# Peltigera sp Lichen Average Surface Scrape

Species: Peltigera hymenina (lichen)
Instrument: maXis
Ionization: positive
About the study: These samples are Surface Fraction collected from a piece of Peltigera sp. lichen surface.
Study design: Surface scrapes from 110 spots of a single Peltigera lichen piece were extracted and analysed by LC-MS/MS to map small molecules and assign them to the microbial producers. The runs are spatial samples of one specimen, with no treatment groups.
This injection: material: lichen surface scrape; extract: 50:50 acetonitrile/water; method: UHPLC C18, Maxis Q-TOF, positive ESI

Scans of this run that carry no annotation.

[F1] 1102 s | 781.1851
| m/z | rel. int. |
|---|---|
| 95.0256 | 9 |
| 158.9722 | 9 |
| 184.0726 | 11 |
| 187.1405 | 9 |
| 217.1007 | 12 |
| 520.3496 | 10 |
| 687.5893 | 9 |
| 695.5232 | 13 |
| 728.6771 | 11 |
| 768.1617 | 10 |
| 778.5574 | 11 |
| 779.1570 | 11 |
| 779.5144 | 57 |
| 781.1891 | 100 |

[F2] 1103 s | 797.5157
| m/z | rel. int. |
|---|---|
| 97.1048 | 14 |
| 127.0346 | 13 |
| 184.0678 | 19 |
| 200.9445 | 10 |
| 226.9495 | 24 |
| 265.9698 | 12 |
| 497.3714 | 11 |
| 519.2945 | 38 |
| 520.3035 | 15 |
| 524.8113 | 10 |
| 742.0182 | 12 |
| 793.7180 | 27 |
| 794.7108 | 15 |
| 797.5148 | 100 |

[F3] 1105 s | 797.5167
| m/z | rel. int. |
|---|---|
| 121.0958 | 8 |
| 337.2851 | 8 |
| 366.1850 | 7 |
| 377.3156 | 12 |
| 456.3204 | 10 |
| 458.3053 | 12 |
| 519.2913 | 37 |
| 520.2983 | 10 |
| 555.3248 | 8 |
| 730.9819 | 9 |
| 793.5196 | 10 |
| 793.7162 | 22 |
| 794.7089 | 15 |
| 797.5112 | 100 |

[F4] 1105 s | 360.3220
| m/z | rel. int. |
|---|---|
| 158.9633 | 9 |
| 163.1755 | 9 |
| 226.9465 | 8 |
| 267.1195 | 8 |
| 320.0893 | 7 |
| 340.3478 | 7 |
| 358.2268 | 6 |
| 358.3813 | 10 |
| 360.3224 | 100 |

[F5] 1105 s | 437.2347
| m/z | rel. int. |
|---|---|
| 149.0178 | 11 |
| 173.1210 | 9 |
| 267.8520 | 9 |
| 283.1658 | 9 |
| 302.2766 | 9 |
| 332.3069 | 9 |
| 337.2303 | 9 |
| 339.3458 | 11 |
| 340.3441 | 9 |
| 358.3539 | 15 |
| 376.9731 | 11 |
| 412.4690 | 9 |
| 435.3051 | 18 |
| 437.2378 | 100 |

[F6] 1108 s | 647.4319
| m/z | rel. int. |
|---|---|
| 158.9675 | 12 |
| 215.2701 | 9 |
| 217.0999 | 7 |
| 236.9895 | 8 |
| 307.2640 | 9 |
| 376.3200 | 10 |
| 456.2985 | 7 |
| 469.1205 | 7 |
| 510.1169 | 8 |
| 532.2572 | 7 |
| 539.8235 | 7 |
| 645.5042 | 9 |
| 645.5686 | 11 |
| 647.4363 | 100 |

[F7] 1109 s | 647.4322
| m/z | rel. int. |
|---|---|
| 157.1263 | 5 |
| 158.9653 | 5 |
| 189.0453 | 5 |
| 226.9439 | 6 |
| 248.2197 | 5 |
| 309.2098 | 7 |
| 311.2557 | 6 |
| 376.3111 | 9 |
| 391.2856 | 5 |
| 509.2443 | 5 |
| 513.3532 | 5 |
| 627.5582 | 5 |
| 645.4854 | 5 |
| 647.4365 | 100 |

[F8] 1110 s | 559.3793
| m/z | rel. int. |
|---|---|
| 60.0616 | 11 |
| 105.0696 | 8 |
| 128.1476 | 10 |
| 133.0856 | 11 |
| 217.1017 | 10 |
| 226.9510 | 13 |
| 360.2986 | 10 |
| 423.9313 | 9 |
| 473.0940 | 9 |
| 487.3821 | 11 |
| 555.3687 | 8 |
| 557.3565 | 14 |
| 557.4070 | 19 |
| 559.3840 | 100 |

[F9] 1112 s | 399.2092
| m/z | rel. int. |
|---|---|
| 51.0310 | 4 |
| 73.0011 | 5 |
| 111.1321 | 6 |
| 156.1422 | 5 |
| 296.7557 | 4 |
| 313.9875 | 4 |
| 321.3106 | 6 |
| 338.3419 | 22 |
| 339.3441 | 6 |
| 352.6666 | 4 |
| 357.2036 | 4 |
| 379.3050 | 5 |
| 397.3224 | 4 |
| 399.2093 | 100 |

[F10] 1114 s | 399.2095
| m/z | rel. int. |
|---|---|
| 125.1297 | 7 |
| 132.9867 | 7 |
| 135.1214 | 7 |
| 142.1218 | 7 |
| 149.1318 | 7 |
| 221.9759 | 7 |
| 240.2242 | 7 |
| 280.2965 | 7 |
| 321.3119 | 8 |
| 338.3378 | 47 |
| 339.3480 | 9 |
| 382.2473 | 7 |
| 397.3129 | 10 |
| 399.2090 | 100 |

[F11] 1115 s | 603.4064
| m/z | rel. int. |
|---|---|
| 129.9923 | 4 |
| 149.0469 | 4 |
| 173.0788 | 19 |
| 226.9492 | 5 |
| 246.1444 | 4 |
| 265.9555 | 4 |
| 267.1553 | 5 |
| 401.9306 | 4 |
| 467.3199 | 5 |
| 469.9187 | 5 |
| 578.3099 | 4 |
| 601.4502 | 6 |
| 601.5480 | 4 |
| 603.4070 | 100 |

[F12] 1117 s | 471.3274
| m/z | rel. int. |
|---|---|
| 129.9842 | 8 |
| 183.8141 | 13 |
| 199.1711 | 7 |
| 265.9616 | 16 |
| 332.2169 | 8 |
| 338.3686 | 11 |
| 429.1472 | 7 |
| 429.2543 | 7 |
| 452.4325 | 8 |
| 468.3285 | 10 |
| 469.1194 | 7 |
| 469.3218 | 14 |
| 469.3638 | 15 |
| 471.3309 | 100 |

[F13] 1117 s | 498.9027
| m/z | rel. int. |
|---|---|
| 158.9621 | 68 |
| 226.9514 | 100 |
| 227.9557 | 18 |
| 247.0919 | 16 |
| 361.3321 | 34 |
| 362.9267 | 68 |
| 440.5270 | 18 |
| 455.3019 | 36 |
| 455.3276 | 29 |
| 481.3763 | 17 |
| 496.3202 | 53 |
| 496.4239 | 28 |
| 496.8120 | 18 |
| 497.2516 | 24 |

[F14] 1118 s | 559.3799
| m/z | rel. int. |
|---|---|
| 129.9926 | 2 |
| 203.0152 | 2 |
| 339.9926 | 2 |
| 373.1158 | 2 |
| 390.3609 | 2 |
| 424.8702 | 3 |
| 425.1451 | 2 |
| 441.9864 | 2 |
| 489.1720 | 2 |
| 495.1130 | 2 |
| 499.1488 | 2 |
| 557.3373 | 3 |
| 557.3751 | 2 |
| 559.3832 | 100 |

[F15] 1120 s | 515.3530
| m/z | rel. int. |
|---|---|
| 146.1193 | 5 |
| 226.9525 | 6 |
| 252.9736 | 5 |
| 259.1364 | 6 |
| 266.9641 | 6 |
| 271.2313 | 6 |
| 310.8603 | 5 |
| 417.2454 | 6 |
| 451.3228 | 7 |
| 454.8320 | 6 |
| 455.3085 | 9 |
| 487.2853 | 5 |
| 513.0960 | 5 |
| 515.3564 | 100 |

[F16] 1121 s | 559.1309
| m/z | rel. int. |
|---|---|
| 215.0008 | 3 |
| 226.9496 | 8 |
| 248.8876 | 3 |
| 269.0229 | 3 |
| 319.1574 | 5 |
| 373.0923 | 3 |
| 479.7093 | 3 |
| 494.1095 | 3 |
| 504.1184 | 4 |
| 529.8888 | 4 |
| 557.1344 | 6 |
| 557.3699 | 5 |
| 557.5228 | 5 |
| 559.1329 | 100 |

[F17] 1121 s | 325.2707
| m/z | rel. int. |
|---|---|
| 90.9737 | 7 |
| 109.0978 | 7 |
| 146.9503 | 8 |
| 150.9729 | 9 |
| 170.0735 | 8 |
| 185.9084 | 11 |
| 207.1276 | 10 |
| 268.8793 | 8 |
| 269.1013 | 7 |
| 286.2760 | 11 |
| 312.0541 | 8 |
| 323.1205 | 5 |
| 323.2161 | 8 |
| 325.2714 | 100 |

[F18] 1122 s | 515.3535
| m/z | rel. int. |
|---|---|
| 187.1479 | 7 |
| 187.8047 | 6 |
| 244.9814 | 8 |
| 265.9696 | 7 |
| 310.2110 | 6 |
| 331.9555 | 6 |
| 379.9069 | 8 |
| 380.9371 | 6 |
| 447.3410 | 6 |
| 450.9559 | 6 |
| 451.3206 | 25 |
| 513.3350 | 9 |
| 513.3664 | 6 |
| 515.3568 | 100 |

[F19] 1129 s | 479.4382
| m/z | rel. int. |
|---|---|
| 186.1859 | 8 |
| 221.1754 | 28 |
| 225.1410 | 11 |
| 226.1504 | 13 |
| 236.1622 | 15 |
| 250.1748 | 25 |
| 267.1735 | 11 |
| 321.3257 | 18 |
| 406.3027 | 9 |
| 409.3037 | 11 |
| 421.3531 | 15 |
| 423.3655 | 10 |
| 461.4315 | 34 |
| 479.4415 | 100 |

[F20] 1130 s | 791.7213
| m/z | rel. int. |
|---|---|
| 158.9648 | 4 |
| 220.1738 | 3 |
| 221.1788 | 11 |
| 222.1815 | 3 |
| 226.9544 | 8 |
| 236.1665 | 4 |
| 250.1829 | 6 |
| 362.3053 | 3 |
| 362.9355 | 4 |
| 408.3113 | 26 |
| 409.3109 | 11 |
| 430.9131 | 4 |
| 497.3150 | 3 |
| 791.7280 | 100 |

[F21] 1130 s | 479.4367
| m/z | rel. int. |
|---|---|
| 125.1062 | 9 |
| 150.8494 | 10 |
| 222.1813 | 12 |
| 225.1430 | 10 |
| 236.1624 | 13 |
| 250.1802 | 12 |
| 321.3298 | 32 |
| 336.3896 | 10 |
| 421.3613 | 22 |
| 423.3749 | 11 |
| 461.4344 | 38 |
| 462.4310 | 12 |
| 476.2929 | 10 |
| 479.4432 | 100 |

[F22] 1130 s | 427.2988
| m/z | rel. int. |
|---|---|
| 158.9640 | 8 |
| 159.1194 | 7 |
| 185.1535 | 8 |
| 220.9351 | 7 |
| 226.9517 | 41 |
| 256.2563 | 8 |
| 311.2910 | 8 |
| 316.7538 | 7 |
| 359.1461 | 11 |
| 418.3832 | 8 |
| 425.2981 | 11 |
| 425.3572 | 11 |
| 425.3907 | 11 |
| 427.3040 | 100 |

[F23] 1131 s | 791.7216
| m/z | rel. int. |
|---|---|
| 192.1343 | 4 |
| 221.1859 | 3 |
| 226.9538 | 12 |
| 237.1859 | 3 |
| 362.3203 | 3 |
| 430.9029 | 3 |
| 562.2866 | 4 |
| 583.8835 | 3 |
| 623.8610 | 4 |
| 655.1750 | 4 |
| 725.1165 | 3 |
| 758.3475 | 4 |
| 780.6685 | 3 |
| 791.7247 | 100 |

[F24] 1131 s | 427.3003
| m/z | rel. int. |
|---|---|
| 149.1644 | 7 |
| 158.9655 | 12 |
| 163.1460 | 7 |
| 185.1096 | 6 |
| 191.1828 | 7 |
| 203.1775 | 7 |
| 226.9499 | 38 |
| 238.9209 | 7 |
| 273.1071 | 7 |
| 289.8207 | 6 |
| 318.1463 | 7 |
| 345.2360 | 8 |
| 359.1412 | 6 |
| 427.3046 | 100 |

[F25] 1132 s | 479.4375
| m/z | rel. int. |
|---|---|
| 299.9506 | 7 |
| 321.3267 | 10 |
| 322.3307 | 14 |
| 349.3084 | 7 |
| 371.0056 | 8 |
| 411.0054 | 7 |
| 421.3596 | 9 |
| 422.3605 | 9 |
| 423.3632 | 10 |
| 461.4283 | 50 |
| 462.4349 | 26 |
| 463.4466 | 7 |
| 477.4158 | 9 |
| 479.4402 | 100 |

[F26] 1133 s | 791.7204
| m/z | rel. int. |
|---|---|
| 158.9606 | 6 |
| 190.0505 | 5 |
| 217.1093 | 5 |
| 226.9520 | 15 |
| 304.9783 | 5 |
| 369.9079 | 5 |
| 411.3098 | 4 |
| 442.2950 | 4 |
| 489.6948 | 4 |
| 529.6546 | 7 |
| 535.4326 | 4 |
| 568.9766 | 5 |
| 739.6009 | 4 |
| 791.7197 | 100 |

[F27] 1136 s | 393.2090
| m/z | rel. int. |
|---|---|
| 123.0761 | 4 |
| 125.9521 | 4 |
| 158.9688 | 3 |
| 165.0204 | 4 |
| 165.9113 | 4 |
| 166.0857 | 3 |
| 199.0995 | 4 |
| 236.1059 | 3 |
| 319.8252 | 4 |
| 333.3085 | 3 |
| 340.3069 | 4 |
| 355.1554 | 3 |
| 391.2802 | 3 |
| 393.2128 | 100 |

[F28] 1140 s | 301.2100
| m/z | rel. int. |
|---|---|
| 165.9607 | 7 |
| 169.8524 | 8 |
| 185.8807 | 7 |
| 255.1332 | 9 |
| 260.2032 | 8 |
| 268.2262 | 8 |
| 274.1124 | 11 |
| 280.2390 | 9 |
| 282.2818 | 8 |
| 283.1854 | 9 |
| 299.3144 | 14 |
| 301.2092 | 100 |

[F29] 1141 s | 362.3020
| m/z | rel. int. |
|---|---|
| 99.9819 | 5 |
| 158.9655 | 40 |
| 198.0389 | 4 |
| 221.8675 | 5 |
| 226.9520 | 15 |
| 293.2045 | 5 |
| 294.9439 | 5 |
| 301.2109 | 14 |
| 337.2107 | 5 |
| 345.3215 | 5 |
| 346.2023 | 5 |
| 359.2208 | 4 |
| 360.3267 | 100 |
| 362.3029 | 29 |

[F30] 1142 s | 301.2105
| m/z | rel. int. |
|---|---|
| 46.9341 | 7 |
| 67.9611 | 6 |
| 194.1426 | 6 |
| 213.0687 | 6 |
| 232.9830 | 10 |
| 233.9786 | 6 |
| 235.0881 | 6 |
| 253.8432 | 7 |
| 257.2443 | 6 |
| 267.8897 | 9 |
| 283.1736 | 6 |
| 299.1966 | 9 |
| 299.3446 | 6 |
| 301.2122 | 100 |

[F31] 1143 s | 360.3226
| m/z | rel. int. |
|---|---|
| 92.0310 | 4 |
| 158.9648 | 10 |
| 226.9504 | 7 |
| 262.1842 | 4 |
| 285.0805 | 3 |
| 291.3585 | 3 |
| 293.2095 | 3 |
| 301.2090 | 14 |
| 302.2169 | 6 |
| 339.3271 | 4 |
| 350.7430 | 4 |
| 358.2375 | 4 |
| 358.3759 | 11 |
| 360.3260 | 100 |

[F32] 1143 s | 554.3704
| m/z | rel. int. |
|---|---|
| 173.0790 | 28 |
| 251.9003 | 14 |
| 270.2718 | 15 |
| 282.1209 | 10 |
| 301.2137 | 30 |
| 349.1755 | 10 |
| 364.2028 | 10 |
| 458.3183 | 10 |
| 501.3062 | 10 |
| 510.0246 | 10 |
| 516.3774 | 12 |
| 535.1976 | 11 |
| 551.2473 | 10 |
| 554.3710 | 100 |

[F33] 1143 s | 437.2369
| m/z | rel. int. |
|---|---|
| 190.8789 | 9 |
| 225.9569 | 8 |
| 230.8840 | 8 |
| 283.2773 | 8 |
| 301.2083 | 25 |
| 302.2128 | 9 |
| 339.3466 | 8 |
| 369.2029 | 14 |
| 371.1634 | 9 |
| 396.1850 | 9 |
| 409.2210 | 7 |
| 421.3601 | 13 |
| 435.2677 | 8 |
| 437.2352 | 100 |

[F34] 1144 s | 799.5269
| m/z | rel. int. |
|---|---|
| 141.1042 | 35 |
| 175.0395 | 37 |
| 226.9544 | 58 |
| 227.2002 | 39 |
| 261.1314 | 34 |
| 293.6902 | 37 |
| 344.0361 | 45 |
| 362.9363 | 42 |
| 519.2883 | 56 |
| 521.3055 | 100 |
| 733.4279 | 35 |
| 795.5368 | 43 |
| 796.6609 | 41 |
| 797.7319 | 36 |

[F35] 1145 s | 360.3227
| m/z | rel. int. |
|---|---|
| 136.9336 | 6 |
| 158.9652 | 8 |
| 183.0701 | 6 |
| 226.9554 | 26 |
| 247.0513 | 5 |
| 261.0783 | 5 |
| 293.8657 | 7 |
| 294.9365 | 10 |
| 296.2280 | 5 |
| 327.1792 | 5 |
| 360.3240 | 100 |

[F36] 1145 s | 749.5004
| m/z | rel. int. |
|---|---|
| 206.1322 | 10 |
| 226.9499 | 15 |
| 270.9789 | 12 |
| 300.1805 | 10 |
| 408.3049 | 9 |
| 415.1837 | 9 |
| 454.2250 | 8 |
| 708.1127 | 9 |
| 709.3776 | 19 |
| 711.3813 | 10 |
| 745.6117 | 9 |
| 746.5811 | 11 |
| 747.6903 | 10 |
| 749.4999 | 100 |

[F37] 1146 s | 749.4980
| m/z | rel. int. |
|---|---|
| 219.1762 | 7 |
| 226.9523 | 10 |
| 236.1586 | 6 |
| 360.3120 | 6 |
| 452.3212 | 7 |
| 551.0647 | 9 |
| 597.5886 | 7 |
| 693.3224 | 7 |
| 709.3619 | 9 |
| 709.4068 | 10 |
| 711.3898 | 8 |
| 712.3897 | 8 |
| 746.7083 | 8 |
| 749.5001 | 100 |

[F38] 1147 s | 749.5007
| m/z | rel. int. |
|---|---|
| 129.9821 | 9 |
| 212.1467 | 9 |
| 265.1351 | 8 |
| 265.9677 | 8 |
| 272.9733 | 9 |
| 303.2317 | 9 |
| 331.2621 | 8 |
| 612.9180 | 8 |
| 643.4242 | 9 |
| 710.3917 | 11 |
| 711.3670 | 13 |
| 712.3705 | 8 |
| 725.2981 | 9 |
| 749.4978 | 100 |

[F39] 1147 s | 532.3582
| m/z | rel. int. |
|---|---|
| 173.0734 | 11 |
| 226.9513 | 13 |
| 258.1620 | 11 |
| 297.1008 | 10 |
| 329.2546 | 9 |
| 367.2017 | 9 |
| 372.3249 | 10 |
| 473.4206 | 9 |
| 475.3062 | 10 |
| 519.7738 | 10 |
| 529.3906 | 23 |
| 530.3882 | 29 |
| 530.4508 | 23 |
| 532.3557 | 100 |

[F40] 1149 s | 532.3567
| m/z | rel. int. |
|---|---|
| 217.8905 | 3 |
| 226.9503 | 6 |
| 306.8857 | 4 |
| 309.1142 | 3 |
| 430.9190 | 5 |
| 453.7785 | 4 |
| 465.2144 | 4 |
| 471.3926 | 4 |
| 496.8198 | 3 |
| 521.8632 | 3 |
| 529.3766 | 9 |
| 530.3905 | 6 |
| 530.5288 | 6 |
| 532.3569 | 100 |

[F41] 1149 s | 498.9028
| m/z | rel. int. |
|---|---|
| 158.9664 | 24 |
| 217.0950 | 10 |
| 226.9536 | 100 |
| 294.9427 | 14 |
| 295.3338 | 10 |
| 362.9228 | 22 |
| 431.3423 | 10 |
| 441.2970 | 12 |
| 455.1250 | 18 |
| 456.3004 | 14 |
| 457.1199 | 13 |
| 458.1431 | 11 |
| 496.7976 | 10 |
| 497.2813 | 10 |

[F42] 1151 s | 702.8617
| m/z | rel. int. |
|---|---|
| 158.9637 | 30 |
| 217.0947 | 20 |
| 218.2286 | 20 |
| 226.9478 | 100 |
| 227.9578 | 21 |
| 362.9277 | 38 |
| 430.9142 | 45 |
| 431.9131 | 23 |
| 476.8490 | 20 |
| 498.9010 | 32 |
| 527.5221 | 19 |
| 566.8962 | 42 |
| 633.0077 | 20 |
| 636.9647 | 19 |

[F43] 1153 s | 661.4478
| m/z | rel. int. |
|---|---|
| 217.1003 | 15 |
| 265.9793 | 5 |
| 325.2162 | 4 |
| 441.2980 | 4 |
| 498.9035 | 5 |
| 540.3444 | 5 |
| 584.8478 | 4 |
| 594.3848 | 4 |
| 622.4421 | 5 |
| 657.9164 | 7 |
| 658.4166 | 7 |
| 658.4771 | 6 |
| 659.3714 | 6 |
| 661.4492 | 100 |

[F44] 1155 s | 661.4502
| m/z | rel. int. |
|---|---|
| 129.9924 | 7 |
| 186.1309 | 9 |
| 197.0725 | 8 |
| 226.9490 | 8 |
| 227.0574 | 7 |
| 261.1339 | 8 |
| 313.2505 | 8 |
| 419.0802 | 7 |
| 430.9284 | 7 |
| 440.1548 | 7 |
| 557.5272 | 7 |
| 587.6232 | 8 |
| 634.4662 | 8 |
| 661.4465 | 100 |

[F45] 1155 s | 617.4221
| m/z | rel. int. |
|---|---|
| 129.9853 | 14 |
| 263.2479 | 8 |
| 293.7698 | 8 |
| 323.2235 | 8 |
| 385.2141 | 8 |
| 389.8491 | 7 |
| 392.2972 | 7 |
| 446.3269 | 7 |
| 496.7318 | 8 |
| 546.9756 | 7 |
| 574.3875 | 8 |
| 615.4732 | 11 |
| 615.5094 | 8 |
| 617.4199 | 100 |

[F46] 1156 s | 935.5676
| m/z | rel. int. |
|---|---|
| 177.0875 | 10 |
| 214.7616 | 9 |
| 226.9532 | 16 |
| 265.9631 | 13 |
| 273.1815 | 8 |
| 362.9301 | 10 |
| 607.1393 | 9 |
| 657.3557 | 13 |
| 658.3524 | 10 |
| 682.3412 | 11 |
| 684.3732 | 10 |
| 799.5327 | 16 |
| 931.2132 | 9 |
| 935.5693 | 100 |

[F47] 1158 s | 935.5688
| m/z | rel. int. |
|---|---|
| 217.1073 | 10 |
| 226.9554 | 10 |
| 265.9600 | 10 |
| 399.2743 | 7 |
| 401.2094 | 7 |
| 591.2092 | 7 |
| 657.3444 | 25 |
| 658.3494 | 9 |
| 681.3439 | 6 |
| 682.3557 | 7 |
| 799.5358 | 10 |
| 868.5381 | 9 |
| 931.1944 | 7 |
| 935.5713 | 100 |

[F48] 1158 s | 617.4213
| m/z | rel. int. |
|---|---|
| 158.9677 | 6 |
| 217.1031 | 7 |
| 226.9347 | 5 |
| 226.9557 | 5 |
| 231.7815 | 5 |
| 362.9214 | 8 |
| 398.7694 | 6 |
| 544.5073 | 5 |
| 554.3648 | 5 |
| 597.5219 | 9 |
| 613.8933 | 5 |
| 614.4346 | 5 |
| 615.5726 | 12 |
| 617.4214 | 100 |

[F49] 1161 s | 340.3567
| m/z | rel. int. |
|---|---|
| 73.9804 | 6 |
| 109.1041 | 9 |
| 128.1046 | 6 |
| 130.1309 | 6 |
| 142.1788 | 7 |
| 184.8868 | 7 |
| 186.1881 | 6 |
| 221.8781 | 8 |
| 232.9859 | 7 |
| 317.0808 | 6 |
| 322.3513 | 7 |
| 338.2322 | 6 |
| 338.3409 | 6 |
| 340.3559 | 100 |

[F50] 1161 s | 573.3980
| m/z | rel. int. |
|---|---|
| 226.9601 | 7 |
| 285.1893 | 6 |
| 316.1600 | 8 |
| 337.0553 | 6 |
| 369.0552 | 6 |
| 396.8875 | 7 |
| 436.9374 | 6 |
| 442.2944 | 6 |
| 455.3665 | 6 |
| 507.1303 | 6 |
| 527.3629 | 7 |
| 561.2557 | 6 |
| 571.4692 | 9 |
| 573.3968 | 100 |

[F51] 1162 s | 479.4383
| m/z | rel. int. |
|---|---|
| 188.1020 | 7 |
| 217.1045 | 7 |
| 225.1331 | 7 |
| 321.3197 | 9 |
| 322.3235 | 8 |
| 421.3614 | 19 |
| 422.3600 | 8 |
| 423.3762 | 7 |
| 441.2992 | 23 |
| 442.3065 | 8 |
| 461.4266 | 28 |
| 462.4292 | 18 |
| 477.3135 | 7 |
| 479.4381 | 100 |

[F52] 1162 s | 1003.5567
| m/z | rel. int. |
|---|---|
| 226.9514 | 36 |
| 364.9333 | 11 |
| 369.1888 | 10 |
| 538.9247 | 12 |
| 657.3369 | 10 |
| 681.3355 | 11 |
| 683.3499 | 12 |
| 702.8673 | 12 |
| 935.5659 | 100 |
| 936.5837 | 48 |
| 937.5654 | 55 |
| 957.5450 | 17 |
| 983.9282 | 12 |
| 1001.2739 | 17 |

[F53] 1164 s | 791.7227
| m/z | rel. int. |
|---|---|
| 158.9609 | 7 |
| 211.0678 | 3 |
| 217.1015 | 6 |
| 226.9573 | 4 |
| 306.2071 | 3 |
| 371.1531 | 3 |
| 379.3232 | 3 |
| 386.2584 | 3 |
| 388.3696 | 3 |
| 455.3211 | 4 |
| 470.9361 | 3 |
| 624.1721 | 4 |
| 788.3642 | 3 |
| 791.7233 | 100 |

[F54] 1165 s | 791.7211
| m/z | rel. int. |
|---|---|
| 122.0990 | 4 |
| 158.9599 | 4 |
| 181.0827 | 4 |
| 226.9492 | 9 |
| 306.2747 | 9 |
| 357.1471 | 3 |
| 441.2898 | 6 |
| 448.9844 | 4 |
| 465.2229 | 4 |
| 646.2419 | 4 |
| 713.8385 | 4 |
| 745.9265 | 4 |
| 789.5411 | 6 |
| 791.7237 | 100 |

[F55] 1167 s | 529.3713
| m/z | rel. int. |
|---|---|
| 183.1077 | 8 |
| 226.9513 | 17 |
| 240.1366 | 7 |
| 283.9170 | 8 |
| 313.2896 | 8 |
| 427.2772 | 6 |
| 441.2875 | 8 |
| 463.2877 | 7 |
| 463.3648 | 7 |
| 481.5421 | 8 |
| 497.3935 | 7 |
| 527.3018 | 12 |
| 527.3839 | 7 |
| 529.3694 | 100 |

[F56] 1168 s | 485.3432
| m/z | rel. int. |
|---|---|
| 137.1362 | 10 |
| 197.9761 | 9 |
| 231.2060 | 11 |
| 276.1501 | 11 |
| 348.7194 | 10 |
| 349.1790 | 9 |
| 351.2075 | 11 |
| 362.1065 | 10 |
| 441.2976 | 58 |
| 442.2964 | 37 |
| 443.2997 | 14 |
| 468.2314 | 11 |
| 482.3983 | 10 |
| 485.3428 | 100 |

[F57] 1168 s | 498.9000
| m/z | rel. int. |
|---|---|
| 110.0896 | 9 |
| 122.1473 | 9 |
| 158.9613 | 25 |
| 177.1749 | 10 |
| 226.9492 | 100 |
| 227.9583 | 10 |
| 294.9353 | 20 |
| 308.1987 | 8 |
| 362.9259 | 43 |
| 430.9138 | 13 |
| 433.2094 | 10 |
| 460.4062 | 9 |
| 496.8303 | 10 |
| 497.3334 | 13 |

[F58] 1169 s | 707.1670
| m/z | rel. int. |
|---|---|
| 105.0020 | 4 |
| 173.0817 | 5 |
| 226.9527 | 7 |
| 233.0736 | 4 |
| 261.1227 | 4 |
| 298.1968 | 3 |
| 298.9156 | 3 |
| 325.1081 | 4 |
| 539.3448 | 3 |
| 704.5882 | 5 |
| 705.1349 | 4 |
| 705.4813 | 10 |
| 705.6316 | 4 |
| 707.1688 | 100 |

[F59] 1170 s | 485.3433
| m/z | rel. int. |
|---|---|
| 136.1425 | 9 |
| 181.9458 | 9 |
| 226.9564 | 12 |
| 348.9121 | 9 |
| 349.1846 | 9 |
| 373.2070 | 11 |
| 441.2959 | 37 |
| 441.9977 | 11 |
| 442.3075 | 17 |
| 443.2983 | 14 |
| 482.2801 | 15 |
| 482.3626 | 11 |
| 482.7867 | 10 |
| 485.3441 | 100 |

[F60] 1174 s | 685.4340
| m/z | rel. int. |
|---|---|
| 226.9535 | 3 |
| 264.1428 | 2 |
| 287.1192 | 2 |
| 332.2973 | 2 |
| 341.0287 | 2 |
| 362.9305 | 5 |
| 650.4352 | 2 |
| 650.9937 | 2 |
| 671.6375 | 3 |
| 676.3928 | 2 |
| 683.5589 | 2 |
| 683.6198 | 3 |
| 683.6826 | 2 |
| 685.4379 | 100 |

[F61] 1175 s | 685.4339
| m/z | rel. int. |
|---|---|
| 158.9698 | 3 |
| 226.9491 | 6 |
| 233.1773 | 3 |
| 242.1052 | 3 |
| 375.2444 | 4 |
| 443.2105 | 3 |
| 466.2051 | 3 |
| 669.9775 | 3 |
| 670.1424 | 4 |
| 672.2513 | 3 |
| 672.6384 | 3 |
| 683.1213 | 3 |
| 683.5405 | 3 |
| 685.4346 | 100 |

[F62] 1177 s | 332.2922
| m/z | rel. int. |
|---|---|
| 44.9308 | 6 |
| 117.9540 | 6 |
| 129.9879 | 17 |
| 197.9789 | 7 |
| 261.1212 | 5 |
| 262.1289 | 6 |
| 279.1946 | 7 |
| 286.1614 | 7 |
| 330.2411 | 4 |
| 332.2910 | 100 |

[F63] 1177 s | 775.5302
| m/z | rel. int. |
|---|---|
| 118.1238 | 10 |
| 185.0410 | 10 |
| 226.9499 | 14 |
| 318.6882 | 11 |
| 362.9250 | 12 |
| 430.9158 | 13 |
| 441.2935 | 21 |
| 469.3258 | 17 |
| 495.2867 | 15 |
| 496.2948 | 12 |
| 537.9366 | 11 |
| 772.7070 | 10 |
| 773.5154 | 14 |
| 775.5326 | 100 |

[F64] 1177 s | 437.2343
| m/z | rel. int. |
|---|---|
| 103.0736 | 12 |
| 128.1541 | 10 |
| 165.1315 | 10 |
| 258.9919 | 12 |
| 297.2872 | 12 |
| 321.3309 | 10 |
| 358.3572 | 10 |
| 371.1656 | 19 |
| 391.2337 | 11 |
| 399.3257 | 12 |
| 421.3636 | 21 |
| 423.3489 | 10 |
| 434.3799 | 13 |
| 437.2339 | 100 |

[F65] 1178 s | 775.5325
| m/z | rel. int. |
|---|---|
| 158.9648 | 16 |
| 226.9515 | 38 |
| 237.2269 | 18 |
| 265.9573 | 14 |
| 294.9317 | 14 |
| 315.9450 | 13 |
| 362.9248 | 17 |
| 441.2873 | 16 |
| 495.2986 | 39 |
| 497.3501 | 18 |
| 521.3121 | 25 |
| 523.3213 | 13 |
| 773.4991 | 15 |
| 775.5366 | 100 |

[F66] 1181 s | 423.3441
| m/z | rel. int. |
|---|---|
| 173.1285 | 7 |
| 236.0543 | 6 |
| 236.1919 | 6 |
| 269.1167 | 7 |
| 337.1419 | 7 |
| 343.1323 | 6 |
| 357.1486 | 7 |
| 358.1508 | 6 |
| 358.9460 | 6 |
| 385.1739 | 11 |
| 386.1863 | 7 |
| 387.1255 | 6 |
| 407.2984 | 7 |
| 423.3417 | 100 |

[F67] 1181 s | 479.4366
| m/z | rel. int. |
|---|---|
| 225.1392 | 30 |
| 321.3229 | 24 |
| 334.3993 | 10 |
| 337.7780 | 15 |
| 421.3519 | 14 |
| 422.3637 | 15 |
| 441.2976 | 65 |
| 442.2980 | 20 |
| 460.2494 | 11 |
| 460.7661 | 10 |
| 461.4235 | 78 |
| 462.4309 | 29 |
| 463.4289 | 15 |
| 479.4367 | 100 |

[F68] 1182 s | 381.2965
| m/z | rel. int. |
|---|---|
| 158.9678 | 5 |
| 175.9576 | 8 |
| 224.0628 | 4 |
| 225.8389 | 4 |
| 226.9482 | 9 |
| 242.1799 | 4 |
| 242.9301 | 4 |
| 243.9451 | 7 |
| 266.1259 | 5 |
| 284.0348 | 4 |
| 302.3156 | 4 |
| 342.3639 | 4 |
| 343.2520 | 4 |
| 381.2969 | 100 |

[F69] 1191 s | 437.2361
| m/z | rel. int. |
|---|---|
| 131.8741 | 9 |
| 175.1522 | 9 |
| 181.1959 | 8 |
| 303.1925 | 7 |
| 304.9730 | 8 |
| 311.9184 | 7 |
| 318.7749 | 7 |
| 333.8380 | 8 |
| 357.3643 | 19 |
| 369.1958 | 12 |
| 371.1661 | 12 |
| 421.3674 | 7 |
| 435.3680 | 8 |
| 437.2407 | 100 |

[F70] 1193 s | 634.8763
| m/z | rel. int. |
|---|---|
| 158.9662 | 50 |
| 159.0085 | 10 |
| 226.9530 | 100 |
| 227.9533 | 10 |
| 294.9372 | 16 |
| 321.2532 | 12 |
| 362.9269 | 59 |
| 363.9301 | 16 |
| 430.9134 | 41 |
| 498.9054 | 17 |
| 566.9026 | 14 |
| 594.3665 | 11 |
| 631.4421 | 12 |
| 633.1549 | 71 |

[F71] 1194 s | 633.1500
| m/z | rel. int. |
|---|---|
| 90.9746 | 6 |
| 158.9659 | 22 |
| 159.9658 | 11 |
| 226.9532 | 77 |
| 362.9277 | 36 |
| 364.9117 | 6 |
| 430.9169 | 33 |
| 498.8950 | 8 |
| 531.5593 | 7 |
| 566.8940 | 9 |
| 598.8814 | 7 |
| 613.4937 | 8 |
| 631.4346 | 19 |
| 633.1522 | 100 |

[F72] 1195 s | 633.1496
| m/z | rel. int. |
|---|---|
| 158.9646 | 9 |
| 226.9515 | 30 |
| 294.9373 | 5 |
| 297.0918 | 2 |
| 362.9272 | 24 |
| 363.9279 | 6 |
| 430.9144 | 23 |
| 431.9214 | 3 |
| 498.8999 | 5 |
| 499.9136 | 2 |
| 566.8867 | 4 |
| 631.4325 | 4 |
| 631.4742 | 3 |
| 633.1513 | 100 |

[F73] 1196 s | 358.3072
| m/z | rel. int. |
|---|---|
| 241.0721 | 6 |
| 302.1457 | 7 |
| 315.0182 | 9 |
| 319.2181 | 8 |
| 339.3175 | 7 |
| 339.3468 | 7 |
| 348.8088 | 8 |
| 358.3079 | 100 |

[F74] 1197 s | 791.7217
| m/z | rel. int. |
|---|---|
| 124.0908 | 9 |
| 138.9438 | 8 |
| 158.9623 | 19 |
| 226.9491 | 20 |
| 239.2400 | 11 |
| 315.2089 | 9 |
| 362.9222 | 8 |
| 463.7805 | 9 |
| 495.2854 | 11 |
| 514.4445 | 10 |
| 741.8716 | 9 |
| 767.4863 | 8 |
| 789.5121 | 18 |
| 791.7215 | 100 |

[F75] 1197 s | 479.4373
| m/z | rel. int. |
|---|---|
| 167.0143 | 9 |
| 225.1477 | 9 |
| 226.9429 | 10 |
| 308.7162 | 10 |
| 321.3232 | 9 |
| 340.9986 | 8 |
| 341.7267 | 10 |
| 421.3625 | 13 |
| 424.3817 | 14 |
| 441.2905 | 16 |
| 461.4290 | 41 |
| 462.4257 | 23 |
| 463.5062 | 9 |
| 479.4356 | 100 |

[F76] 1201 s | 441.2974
| m/z | rel. int. |
|---|---|
| 160.0768 | 6 |
| 194.1146 | 6 |
| 226.9520 | 8 |
| 366.3279 | 7 |
| 371.1626 | 9 |
| 373.1323 | 6 |
| 391.7198 | 7 |
| 409.7795 | 8 |
| 421.3529 | 11 |
| 436.7433 | 7 |
| 438.2478 | 18 |
| 438.7566 | 10 |
| 439.3981 | 6 |
| 441.2982 | 100 |

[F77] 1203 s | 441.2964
| m/z | rel. int. |
|---|---|
| 158.9628 | 7 |
| 213.1433 | 8 |
| 239.9180 | 8 |
| 262.9019 | 8 |
| 306.8912 | 16 |
| 309.1993 | 7 |
| 371.1509 | 7 |
| 380.2311 | 7 |
| 390.3924 | 10 |
| 408.2650 | 6 |
| 423.2719 | 7 |
| 438.4496 | 6 |
| 439.2502 | 11 |
| 441.2990 | 100 |

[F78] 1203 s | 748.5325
| m/z | rel. int. |
|---|---|
| 123.9446 | 8 |
| 135.0003 | 7 |
| 226.9518 | 19 |
| 253.1355 | 6 |
| 270.9824 | 7 |
| 318.2354 | 9 |
| 362.9234 | 7 |
| 401.9517 | 7 |
| 430.9229 | 8 |
| 685.4368 | 19 |
| 702.8428 | 8 |
| 745.4787 | 7 |
| 745.5665 | 7 |
| 748.5315 | 100 |

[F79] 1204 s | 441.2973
| m/z | rel. int. |
|---|---|
| 129.8472 | 9 |
| 171.0091 | 8 |
| 173.0793 | 10 |
| 243.8985 | 8 |
| 302.9798 | 9 |
| 306.9316 | 9 |
| 322.3385 | 11 |
| 346.3188 | 10 |
| 357.1432 | 17 |
| 371.1673 | 19 |
| 408.2804 | 8 |
| 422.3053 | 9 |
| 438.2422 | 8 |
| 441.2956 | 100 |

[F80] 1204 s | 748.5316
| m/z | rel. int. |
|---|---|
| 158.9620 | 11 |
| 188.8836 | 5 |
| 205.0846 | 5 |
| 226.9526 | 24 |
| 310.9125 | 6 |
| 333.2440 | 6 |
| 362.9203 | 9 |
| 496.3141 | 8 |
| 497.3266 | 6 |
| 521.4605 | 5 |
| 604.6408 | 7 |
| 635.8855 | 5 |
| 685.4440 | 10 |
| 748.5319 | 100 |

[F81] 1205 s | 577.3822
| m/z | rel. int. |
|---|---|
| 95.0873 | 10 |
| 129.9834 | 11 |
| 156.7993 | 10 |
| 158.9650 | 13 |
| 189.1682 | 12 |
| 226.9496 | 21 |
| 275.1753 | 11 |
| 343.9597 | 12 |
| 371.1628 | 14 |
| 399.9504 | 11 |
| 509.3979 | 100 |
| 510.3977 | 23 |
| 575.4122 | 13 |
| 577.3771 | 31 |

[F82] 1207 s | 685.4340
| m/z | rel. int. |
|---|---|
| 141.1265 | 3 |
| 226.9468 | 11 |
| 242.9194 | 6 |
| 295.8465 | 3 |
| 351.1343 | 3 |
| 362.9229 | 3 |
| 397.9533 | 3 |
| 430.9065 | 3 |
| 498.9029 | 3 |
| 611.5489 | 3 |
| 645.5816 | 3 |
| 664.4456 | 4 |
| 683.4498 | 4 |
| 685.4302 | 100 |

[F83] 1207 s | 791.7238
| m/z | rel. int. |
|---|---|
| 123.0879 | 12 |
| 205.8684 | 10 |
| 226.9492 | 36 |
| 252.8682 | 10 |
| 265.9556 | 14 |
| 320.8533 | 13 |
| 362.9196 | 10 |
| 371.1865 | 11 |
| 385.8733 | 13 |
| 458.2573 | 10 |
| 498.9150 | 15 |
| 499.9024 | 12 |
| 597.4420 | 11 |
| 791.7184 | 100 |

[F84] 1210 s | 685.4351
| m/z | rel. int. |
|---|---|
| 129.9888 | 7 |
| 186.1011 | 7 |
| 226.9530 | 8 |
| 288.9164 | 8 |
| 292.1960 | 7 |
| 354.8862 | 8 |
| 412.8454 | 6 |
| 475.0866 | 6 |
| 492.3856 | 6 |
| 614.3351 | 7 |
| 615.4900 | 9 |
| 642.5181 | 7 |
| 683.5235 | 7 |
| 685.4344 | 100 |

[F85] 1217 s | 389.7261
| m/z | rel. int. |
|---|---|
| 171.0641 | 80 |
| 193.1559 | 80 |
| 231.2095 | 85 |
| 264.9478 | 85 |
| 264.9843 | 86 |
| 328.0802 | 100 |
| 333.2920 | 83 |
| 339.7433 | 95 |
| 339.9488 | 98 |
| 346.1359 | 85 |
| 358.7066 | 92 |
| 361.2177 | 86 |
| 362.1185 | 90 |
| 380.7126 | 95 |

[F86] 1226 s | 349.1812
| m/z | rel. int. |
|---|---|
| 89.9609 | 6 |
| 264.2939 | 6 |
| 270.8735 | 6 |
| 275.8871 | 11 |
| 277.9056 | 6 |
| 310.8404 | 6 |
| 311.3405 | 6 |
| 319.8758 | 8 |
| 325.8683 | 9 |
| 327.3262 | 6 |
| 328.1982 | 7 |
| 329.9023 | 7 |
| 335.2560 | 7 |
| 349.1837 | 100 |

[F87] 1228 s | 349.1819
| m/z | rel. int. |
|---|---|
| 64.9030 | 8 |
| 130.8333 | 7 |
| 203.9005 | 6 |
| 206.8640 | 7 |
| 236.9180 | 7 |
| 268.9052 | 8 |
| 283.9099 | 7 |
| 294.3601 | 7 |
| 301.0495 | 6 |
| 307.3703 | 7 |
| 316.2977 | 8 |
| 323.8756 | 7 |
| 325.8707 | 11 |
| 349.1843 | 100 |
